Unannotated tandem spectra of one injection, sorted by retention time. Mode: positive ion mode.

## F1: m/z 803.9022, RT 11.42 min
M [10-50%]: 380.2472 438.2990 475.8271 584.3912 726.5194 754.8564 755.1801 755.2169 755.5352
S [above 50% of base peak]: 803.9037

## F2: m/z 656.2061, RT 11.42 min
M [10-50%]: 395.2671 419.2900 432.7756 460.8300 468.3084 491.3275 525.3984 575.4020 652.4626
S [above 50% of base peak]: 656.2065

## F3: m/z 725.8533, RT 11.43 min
W [below 10%]: 409.2819 438.3013 439.2985 447.3062 467.3216 496.3449 505.3483 525.3661 621.4360
S [above 50% of base peak]: 725.8546

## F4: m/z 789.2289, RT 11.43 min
W [below 10%]: 591.9134
M [10-50%]: 446.8043 547.3834 725.5060 725.8499 740.1904 740.5347 740.8662 741.1996
S [above 50% of base peak]: 789.2307

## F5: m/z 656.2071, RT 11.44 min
M [10-50%]: 102.0710 157.1305 315.2147 363.2118 417.2730 438.2950 497.3321 533.2805 548.3610
S [above 50% of base peak]: 656.2033

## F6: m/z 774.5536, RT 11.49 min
M [10-50%]: 424.2880 438.8063 477.3195 725.5149 725.8505 726.1872 726.5199 726.8484 727.1781
S [above 50% of base peak]: 774.5582

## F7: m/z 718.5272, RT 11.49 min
S [above 50% of base peak]: 175.1386 186.1305 389.2623 409.2784 447.3100 467.3254 467.8232 496.3430 525.3698 554.8872

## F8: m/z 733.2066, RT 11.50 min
S [above 50% of base peak]: 117.0919 344.2358 400.2740 402.2814 438.3023 447.3040 467.3171 489.3320 496.3450 731.1790

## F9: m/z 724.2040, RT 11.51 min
S [above 50% of base peak]: 380.2578 389.2650 409.2795 438.3041 438.8047 447.3072 467.3248 525.3677 563.3948 621.4421

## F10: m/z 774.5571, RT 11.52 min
W [below 10%]: 186.1288 424.2780 525.3712 598.9167 727.1876
M [10-50%]: 725.5159 725.8561 726.1865 726.5245
S [above 50% of base peak]: 774.5560

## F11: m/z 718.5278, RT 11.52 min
S [above 50% of base peak]: 380.2577 409.7826 438.3005 438.8041 447.3096 467.3288 496.3429 525.3663 563.3965 621.4396

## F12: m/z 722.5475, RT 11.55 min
S [above 50% of base peak]: 380.2572 389.2628 409.2821 438.3031 438.8044 447.3087 467.3257 505.3511 525.3652 621.4384

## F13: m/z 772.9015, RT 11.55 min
M [10-50%]: 373.2474 419.2799 438.8074 482.3315 569.8990 726.5212 726.8605
S [above 50% of base peak]: 725.5206 725.8546 726.1871

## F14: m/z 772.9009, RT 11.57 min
M [10-50%]: 99.0825 175.1394 366.2409 389.2666 726.1907 726.5201 726.8506 737.5230
S [above 50% of base peak]: 725.5182 725.8535

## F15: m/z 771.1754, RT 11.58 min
M [10-50%]: 389.2637 453.8142 467.3184 511.3518 598.4178 726.5229 726.8517
S [above 50% of base peak]: 725.5196 725.8525 726.1907

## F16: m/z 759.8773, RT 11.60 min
W [below 10%]: 313.2061 373.2528 438.3026 447.3056 496.3503 505.3585 532.3818 567.8895 706.8423
S [above 50% of base peak]: 759.8768

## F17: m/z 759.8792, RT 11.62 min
W [below 10%]: 351.2454 402.2690 438.2902 467.3307 467.8350 547.3782 621.4354 634.4501 737.5235
S [above 50% of base peak]: 759.8758

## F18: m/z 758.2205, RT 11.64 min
S [above 50% of base peak]: 99.0831 117.0944 389.2655 402.7720 431.2889 489.3307 547.3784 576.4036 621.4359 723.5192

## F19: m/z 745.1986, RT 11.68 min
W [below 10%]: 117.0937 409.2782 438.2988 445.2872 447.3091 496.3416 737.5190
M [10-50%]: 725.5150 725.8483
S [above 50% of base peak]: 745.1991

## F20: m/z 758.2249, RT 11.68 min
S [above 50% of base peak]: 179.1223 431.2795 431.7903 438.2961 467.3153 547.8730 583.9146 679.4726 723.5083 737.5277

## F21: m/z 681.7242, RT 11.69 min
M [10-50%]: 343.2265 380.2630 438.2996 451.3071 505.3429 547.3970 548.3754 645.2168 672.9541
S [above 50% of base peak]: 681.7250

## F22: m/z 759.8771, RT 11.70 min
W [below 10%]: 175.1382 389.2649 402.2716 409.2831 409.7779 438.2928 447.3083 467.3221 576.4030
S [above 50% of base peak]: 759.8766

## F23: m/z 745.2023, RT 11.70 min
W [below 10%]: 117.0954 389.2607 409.2798 438.8077 447.3050 467.3296 467.8226 496.3443 725.8506
S [above 50% of base peak]: 745.1999

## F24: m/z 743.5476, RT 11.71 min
S [above 50% of base peak]: 186.1295 380.2586 409.2810 438.3003 447.3097 496.3427 526.3763 554.3948 737.5179 740.5233

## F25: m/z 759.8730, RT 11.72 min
W [below 10%]: 373.2452 409.2768 460.3170 460.8170 496.3510 525.3558 525.8619 547.3770 621.4413
S [above 50% of base peak]: 759.8732

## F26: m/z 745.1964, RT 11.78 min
W [below 10%]: 117.0942 409.2789 438.2995 447.3006 467.3225 467.8249 496.3430 525.3666 679.4762
S [above 50% of base peak]: 745.1978

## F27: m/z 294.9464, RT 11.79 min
M [10-50%]: 47.0546 119.9579 127.9593 156.9951 158.9662 209.1440 213.9583 229.9588
S [above 50% of base peak]: 115.9674 117.9631

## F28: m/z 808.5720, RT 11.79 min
M [10-50%]: 108.0918 454.3148 475.3203 511.3493 753.5173 760.2162 760.5354 760.8854
S [above 50% of base peak]: 759.8785 808.5683

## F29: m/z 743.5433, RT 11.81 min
M [10-50%]: 389.2593 563.3902 641.4470
S [above 50% of base peak]: 351.2316 409.2779 438.2955 467.3214 496.3419 525.3631 554.8839

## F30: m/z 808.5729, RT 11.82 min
M [10-50%]: 417.2797 438.2980 446.8103 504.8371 620.4298 744.8887 759.8693 760.2154 760.5337
S [above 50% of base peak]: 808.5726

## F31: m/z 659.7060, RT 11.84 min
M [10-50%]: 255.0561 255.1640 361.2182 374.7381 421.2619 441.3004 447.3122 448.3119 642.2760
S [above 50% of base peak]: 659.7055

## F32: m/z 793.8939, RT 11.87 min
W [below 10%]: 302.2151 409.2759 569.3835 746.2011 791.5842
M [10-50%]: 744.8629 745.1931 745.5284 745.8629
S [above 50% of base peak]: 793.8912

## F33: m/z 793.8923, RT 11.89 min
W [below 10%]: 505.3409 781.5445
M [10-50%]: 186.1295 438.7971 744.8558 745.1935 745.5250 745.8600 746.2080
S [above 50% of base peak]: 793.8918

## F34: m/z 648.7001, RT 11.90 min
M [10-50%]: 90.9785 136.0782 151.0927 175.1350 334.2138 387.2503 443.1544 533.8566 547.4138
S [above 50% of base peak]: 648.7002

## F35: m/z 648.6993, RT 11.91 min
M [10-50%]: 307.0450 330.2532 352.2220 451.1226 469.9830 525.3718 547.3864 547.4482 645.8918
S [above 50% of base peak]: 648.6915

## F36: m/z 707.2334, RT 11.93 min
S [above 50% of base peak]: 508.0198 510.3481 526.8674 533.3487 554.4570 605.4119 648.4473 684.9766 700.4661 707.2334

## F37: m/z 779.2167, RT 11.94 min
W [below 10%]: 438.2893 549.3604 554.8887 697.5104 759.5446
M [10-50%]: 117.0965 243.1620 373.2404 467.3161
S [above 50% of base peak]: 779.2155

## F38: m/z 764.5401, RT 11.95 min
M [10-50%]: 228.8222 409.2727 583.3972 679.4606 718.2118 744.8588 745.1910 745.5273 762.2561
S [above 50% of base peak]: 764.5436

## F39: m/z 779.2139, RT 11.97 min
W [below 10%]: 117.0927 224.1517 389.2627 438.7977 488.8291 506.3655 518.8599 525.3607 547.3739
S [above 50% of base peak]: 779.2177

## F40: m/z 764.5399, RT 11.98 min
M [10-50%]: 389.2585 447.3002 505.3368 583.3922 621.4327 744.8605 745.1914 745.5344 745.8605
S [above 50% of base peak]: 764.5388

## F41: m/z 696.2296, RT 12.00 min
M [10-50%]: 144.0839 301.1713 400.2625 498.3281 519.5990 591.4015 608.6769 656.9607 658.4446
S [above 50% of base peak]: 696.2298

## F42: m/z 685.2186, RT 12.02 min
M [10-50%]: 302.1963 367.9121 392.2445 424.2805 438.2715 439.2793 467.8119 504.3185 681.9575
S [above 50% of base peak]: 685.2158

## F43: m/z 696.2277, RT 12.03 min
M [10-50%]: 117.0923 205.0198 226.9604 381.9190 425.2789 460.0011 504.3275 547.8658 668.8002
S [above 50% of base peak]: 696.2261

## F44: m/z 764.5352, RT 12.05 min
W [below 10%]: 157.1241 380.2536 438.2885 438.7974 467.8208 496.3375 496.8388 525.3647 621.4397
S [above 50% of base peak]: 764.5356

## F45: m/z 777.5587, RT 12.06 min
S [above 50% of base peak]: 402.2606 431.2857 467.3170 467.8203 518.3444 524.3431 547.8657 743.7573 772.9297 776.0416

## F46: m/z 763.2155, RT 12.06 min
M [10-50%]: 409.2666 447.2982 554.3761 563.3841 583.8950 641.4396
S [above 50% of base peak]: 438.7892 467.3155 496.3297 525.3618

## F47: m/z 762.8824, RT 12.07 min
S [above 50% of base peak]: 175.1325 380.2519 389.2591 409.2717 438.2955 447.2993 467.8139 496.3335 554.3773 737.5207

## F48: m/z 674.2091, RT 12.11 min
M [10-50%]: 380.2491 388.2454 409.2742 497.3350 547.3602 598.9141 613.4292 630.4158 639.9754
S [above 50% of base peak]: 674.2101

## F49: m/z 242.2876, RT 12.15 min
M [10-50%]: 100.1116 130.1623 143.1612 148.1007 184.2089 186.2223 187.2289 220.8792 242.2868
S [above 50% of base peak]: 142.1609

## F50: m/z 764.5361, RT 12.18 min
W [below 10%]: 351.2319 371.2470 389.2586 409.2716 438.2904 447.2985 467.3129 525.3576 737.5115
S [above 50% of base peak]: 764.5340

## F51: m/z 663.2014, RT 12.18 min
M [10-50%]: 158.9646 234.1982 299.1961 402.7700 424.2692 453.3055 647.3387 649.2065 661.4525
S [above 50% of base peak]: 663.2084

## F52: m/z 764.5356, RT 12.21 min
W [below 10%]: 380.2487 438.2936 447.2991 467.3151 496.3342 525.3568 583.4050 621.4325 738.5115
S [above 50% of base peak]: 764.5350

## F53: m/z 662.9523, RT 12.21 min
M [10-50%]: 363.2353 394.2415 481.3032 519.3287 577.3889 609.9198 624.7227 647.4445 660.1779
S [above 50% of base peak]: 662.9513

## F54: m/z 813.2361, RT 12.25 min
M [10-50%]: 99.0807 247.8258 380.2605 453.2990 764.2046 764.5366 764.8719 765.2012 765.5471
S [above 50% of base peak]: 813.2311

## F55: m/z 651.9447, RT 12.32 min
M [10-50%]: 117.0919 330.1964 391.9283 397.2793 424.2710 469.3244 475.3126 489.8284 554.3653
S [above 50% of base peak]: 651.9484

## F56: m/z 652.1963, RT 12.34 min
M [10-50%]: 373.2563 381.7510 410.2738 525.3588 569.8846 584.3887 584.8892 605.3965 616.3941
S [above 50% of base peak]: 652.1968

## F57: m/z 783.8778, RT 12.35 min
M [10-50%]: 244.1718 467.3130 467.8142 505.3332 554.3738 564.3834 583.4035 764.5326 764.8712
S [above 50% of base peak]: 783.8853

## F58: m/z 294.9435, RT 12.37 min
M [10-50%]: 90.9893 115.8798 116.9738 118.9689 119.9561 133.9771 229.9597 254.2935
S [above 50% of base peak]: 115.9659 117.9609

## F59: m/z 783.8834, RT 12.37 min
M [10-50%]: 351.2264 447.2937 496.3420 525.3519 525.8572 563.3842 583.3850 764.1931 764.5617
S [above 50% of base peak]: 783.8836

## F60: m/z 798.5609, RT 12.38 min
W [below 10%]: 402.2622 422.2674 431.8022 518.3441
M [10-50%]: 117.0918 460.3065 489.3293 554.3736 781.7487
S [above 50% of base peak]: 798.5598

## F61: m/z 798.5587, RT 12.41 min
M [10-50%]: 51.9827 208.1365 342.7401 353.1862 373.2341 438.2895 505.3300 518.3611 547.3590
S [above 50% of base peak]: 798.5600

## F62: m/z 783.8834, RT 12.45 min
W [below 10%]: 117.0926 313.2061 409.2771 438.2932 447.3016 505.3434 525.3558 525.8504
M [10-50%]: 380.2529
S [above 50% of base peak]: 783.8821

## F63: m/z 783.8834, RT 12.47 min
W [below 10%]: 247.8323 409.2711 447.3010 467.3105 467.8173 525.3567 583.4009 679.4755
M [10-50%]: 438.2986
S [above 50% of base peak]: 783.8824

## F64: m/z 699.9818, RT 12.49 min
M [10-50%]: 313.2066 329.2459 409.7746 410.7692 447.2987 525.3633 534.3468 679.4519 680.4213
S [above 50% of base peak]: 699.9806

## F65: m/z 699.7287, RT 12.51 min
M [10-50%]: 99.0806 158.9672 375.2340 422.2752 424.2670 453.8000 513.3440 605.9160 633.9297
S [above 50% of base peak]: 699.7256

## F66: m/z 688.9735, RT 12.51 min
M [10-50%]: 115.0828 249.0198 344.2213 417.2288 447.2891 513.3259 665.9531 668.1558 674.4706
S [above 50% of base peak]: 688.9686

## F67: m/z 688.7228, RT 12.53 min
M [10-50%]: 359.2306 424.7748 437.3591 446.7929 483.3213 496.3262 511.3350 518.3511 562.6982
S [above 50% of base peak]: 688.7198

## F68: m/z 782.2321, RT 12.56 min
S [above 50% of base peak]: 351.2352 380.2507 389.2628 438.2924 438.7910 467.3109 467.8208 496.3391 583.4005 671.4899

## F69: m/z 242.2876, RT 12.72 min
M [10-50%]: 91.0271 100.1138 141.9791 142.1893 143.1639 184.2077 186.2229 187.2275
S [above 50% of base peak]: 142.1626 242.2838

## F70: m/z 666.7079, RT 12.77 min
M [10-50%]: 255.0603 329.2435 467.3138 468.3245 525.3503 555.3533 604.8983 622.4266 655.4519
S [above 50% of base peak]: 666.7089

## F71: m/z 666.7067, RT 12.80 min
M [10-50%]: 351.2240 431.7814 467.8329 475.3105 504.8338 554.8790 605.9310 607.4049 643.3146
S [above 50% of base peak]: 666.7125

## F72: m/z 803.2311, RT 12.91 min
W [below 10%]: 157.1203 233.1742 429.1744 467.8215 583.9127
M [10-50%]: 115.0785 351.2238 409.7724 496.3405
S [above 50% of base peak]: 803.2289

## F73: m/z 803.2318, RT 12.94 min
W [below 10%]: 796.5710
M [10-50%]: 235.1638 300.1186 467.3183 467.8093 496.3374 525.8668 563.3889 583.9079
S [above 50% of base peak]: 803.2263

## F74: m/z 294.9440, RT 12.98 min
W [below 10%]: 126.0981
M [10-50%]: 119.9558 121.9559 133.9769 135.9738 143.9617 229.9593 247.9732
S [above 50% of base peak]: 115.9657 117.9604

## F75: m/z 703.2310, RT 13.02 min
M [10-50%]: 173.1006 332.9514 389.2608 426.8097 512.3295 518.3667 528.3476 573.3400 642.4456
S [above 50% of base peak]: 703.2278

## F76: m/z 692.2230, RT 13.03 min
M [10-50%]: 224.8115 336.0819 337.2419 389.2647 439.2823 474.3278 525.8471 527.3473 683.1360
S [above 50% of base peak]: 692.2217

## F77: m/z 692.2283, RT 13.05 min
M [10-50%]: 252.0310 321.2022 409.7677 424.7872 438.2910 494.3221 496.8388 497.3168 612.9142
S [above 50% of base peak]: 692.2255

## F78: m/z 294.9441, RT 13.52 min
W [below 10%]: 100.9615 114.0656 185.0014 214.1187
M [10-50%]: 133.9774 158.9652 171.9944 254.2839
S [above 50% of base peak]: 115.9655 117.9613

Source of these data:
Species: Mus musculus
MS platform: maXis
Study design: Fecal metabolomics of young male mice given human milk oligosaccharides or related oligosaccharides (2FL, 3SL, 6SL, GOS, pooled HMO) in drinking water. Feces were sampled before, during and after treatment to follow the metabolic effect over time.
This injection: material: feces; method: C18 reverse phase, positive ESI LC-MS/MS; time: day after treatment: d10; treatment: drinking water only (control); treatment stage: Post-treatment
Tags: Metabolomics
MassIVE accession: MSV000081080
